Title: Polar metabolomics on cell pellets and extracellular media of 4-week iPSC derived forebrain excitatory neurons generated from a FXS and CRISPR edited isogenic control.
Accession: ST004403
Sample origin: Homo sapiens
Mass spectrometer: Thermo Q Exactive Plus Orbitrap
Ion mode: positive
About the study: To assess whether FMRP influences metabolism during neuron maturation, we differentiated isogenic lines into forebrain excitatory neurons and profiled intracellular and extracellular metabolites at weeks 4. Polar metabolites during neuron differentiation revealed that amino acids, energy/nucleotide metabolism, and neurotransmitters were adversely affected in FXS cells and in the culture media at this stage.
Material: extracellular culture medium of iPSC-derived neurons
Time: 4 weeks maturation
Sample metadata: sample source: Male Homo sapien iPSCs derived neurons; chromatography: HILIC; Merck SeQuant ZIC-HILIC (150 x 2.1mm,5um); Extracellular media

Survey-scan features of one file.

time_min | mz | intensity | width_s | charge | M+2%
9.01 | 184.108 | 4.3e4 | 25 | - | -
9.01 | 168.123 | 4.0e4 | 19 | - | -
9.03 | 320.035 | 2.5e5 | 16 | - | -
9.03 | 186.944 | 1.2e5 | 20 | - | -
9.03 | 342.016 | 8.6e4 | 16 | - | -
9.03 | 168.946 | 5.9e4 | 20 | - | -
9.03 | 284.961 | 4.3e4 | 12 | - | -
9.03 | 130.098 | 3.9e4 | 25 | - | -
9.03 | 189.113 | 3.8e4 | 17 | - | -
9.06 | 120.973 | 1.2e5 | 23 | - | -
9.06 | 257.978 | 7.2e4 | 9 | - | -
9.06 | 202.922 | 6.0e4 | 20 | - | -
9.06 | 115.070 | 4.5e4 | 33 | - | -
9.06 | 203.956 | 4.0e4 | 9 | - | -
9.06 | 300.048 | 3.9e4 | 10 | - | -
9.06 | 127.062 | 3.2e4 | 12 | - | -
9.08 | 124.041 | 1.8e5 | 25 | - | -
9.08 | 122.007 | 1.4e5 | 26 | - | -
9.08 | 137.984 | 7.6e4 | 26 | - | -
9.08 | 82.014 | 7.3e4 | 58 | - | -
9.08 | 137.065 | 5.4e4 | 48 | - | -
9.08 | 152.107 | 5.0e4 | 33 | - | -
9.08 | 299.056 | 4.6e4 | 10 | - | -
9.08 | 147.169 | 4.5e4 | 16 | - | -
9.08 | 363.998 | 4.3e4 | 13 | - | -
9.08 | 187.144 | 4.2e4 | 10 | - | -
9.11 | 235.997 | 1.7e5 | 16 | - | -
9.11 | 146.027 | 1.7e5 | 23 | - | -
9.11 | 610.184 | 5.2e4 | 16 | - | -
9.11 | 286.238 | 4.1e4 | 27 | - | -
9.11 | 403.021 | 4.0e4 | 10 | - | -
9.13 | 389.026 | 1.4e5 | 16 | - | -
9.13 | 209.190 | 3.6e4 | 9 | - | -
9.15 | 260.983 | 6.0e4 | 7 | - | -
9.15 | 165.071 | 5.9e4 | 30 | - | -
9.15 | 289.977 | 5.4e4 | 13 | - | -
9.15 | 159.100 | 4.7e4 | 25 | - | -
9.15 | 117.139 | 4.3e4 | 19 | - | -
9.15 | 286.958 | 4.3e4 | 13 | - | -
9.15 | 91.095 | 4.3e4 | 32 | - | -
